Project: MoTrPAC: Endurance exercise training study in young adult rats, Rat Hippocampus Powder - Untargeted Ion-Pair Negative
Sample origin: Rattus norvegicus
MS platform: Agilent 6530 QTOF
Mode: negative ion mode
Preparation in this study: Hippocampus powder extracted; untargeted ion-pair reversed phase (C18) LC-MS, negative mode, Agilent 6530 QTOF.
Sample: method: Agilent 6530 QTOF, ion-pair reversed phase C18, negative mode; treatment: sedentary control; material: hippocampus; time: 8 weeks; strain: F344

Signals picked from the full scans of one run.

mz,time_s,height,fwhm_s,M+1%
397.006,64,3.7e3,4,-
690.955,64,3.2e3,6,-
1193.920,64,1.9e3,9,-
757.993,65,2.9e3,5,-
788.938,65,2.8e3,6,-
592.975,65,2.8e3,6,-
465.038,65,2.4e3,4,-
1048.903,66,4.4e3,6,-
934.943,66,3.2e3,4,-
966.963,66,2.9e3,6,-
1152.929,66,2.6e3,4,-
1109.006,66,2.6e3,6,-
1093.915,66,2.6e3,6,-
1039.916,67,4.6e3,5,-
1074.434,67,4.6e3,5,-
1107.446,67,4.3e3,4,100
1097.951,67,4.3e3,5,100
1131.415,67,4.2e3,5,119
1163.432,67,3.7e3,5,212
1081.428,67,3.6e3,4,-
999.910,67,3.6e3,5,-
1073.438,67,3.6e3,6,-
1047.908,67,3.5e3,5,-
1033.428,67,3.5e3,5,103
942.925,67,3.4e3,5,-
1114.442,67,3.4e3,6,207
159.001,67,3.3e3,6,-
1197.436,67,3.3e3,5,108
1155.442,67,3.3e3,6,100
1038.851,67,3.1e3,6,-
536.959,67,3.0e3,8,-
1124.856,67,3.0e3,6,-
1065.447,67,2.9e3,5,202
748.899,67,2.9e3,4,-
1130.411,67,2.9e3,5,-
929.021,67,2.9e3,6,-
1189.432,67,2.8e3,9,-
1048.962,67,2.8e3,9,-
1165.932,67,2.7e3,4,-
783.061,67,2.7e3,6,-
1025.441,67,2.7e3,5,157
650.916,67,2.7e3,6,-
846.881,67,2.6e3,6,-
881.043,67,2.5e3,6,-
979.953,67,2.4e3,6,-
992.424,67,2.4e3,5,-
1099.446,67,2.3e3,4,-
353.971,67,2.3e3,4,-
701.055,67,2.2e3,6,-
1000.965,67,2.2e3,6,-
1016.458,67,2.1e3,4,-
897.014,67,2.1e3,7,-
1057.456,67,2.1e3,6,95
1138.405,67,2.0e3,5,-
619.048,67,1.8e3,6,-
1023.933,68,4.6e3,9,-
1123.430,68,4.3e3,7,72
749.032,68,3.8e3,6,-
1189.015,68,3.0e3,6,-
1188.443,68,2.6e3,5,-
1041.416,68,2.6e3,5,-
799.035,68,2.5e3,6,-
928.026,68,2.5e3,6,-
1025.995,70,4.4e3,7,-
1002.990,70,2.1e3,4,-
669.093,71,3.5e3,7,-
361.139,73,3.2e3,3,-
127.052,73,2.1e3,4,-
573.219,73,2.0e3,4,-
667.229,74,4.0e3,3,-
271.004,74,3.3e3,6,-
278.981,74,2.8e3,3,-
316.116,74,2.7e3,6,-
528.106,74,2.6e3,4,-
903.150,74,2.3e3,4,-
723.180,74,2.1e3,4,-
535.141,74,1.6e3,4,-
811.221,74,1.2e3,4,-
660.157,75,4.4e3,4,-
1015.251,75,3.6e3,4,-
459.140,75,2.9e3,5,-
508.127,75,2.6e3,5,-
993.309,76,1.1e3,7,-
1156.405,77,3.4e3,3,-
364.092,77,2.8e3,6,-
727.231,77,2.5e3,3,-
982.300,77,2.3e3,3,-
464.077,77,1.7e3,4,-
394.109,77,1.6e3,7,-
81.954,77,1.2e3,8,-
601.202,78,4.5e3,5,-
466.124,78,3.6e3,6,-
470.133,78,2.0e3,4,-
1119.427,78,1.4e3,4,-
664.301,78,1.3e3,5,-
1073.393,79,3.8e3,6,39
407.202,79,3.2e3,4,-
669.341,79,2.7e3,5,-
1193.617,79,2.5e3,4,50
476.188,79,1.8e3,4,-
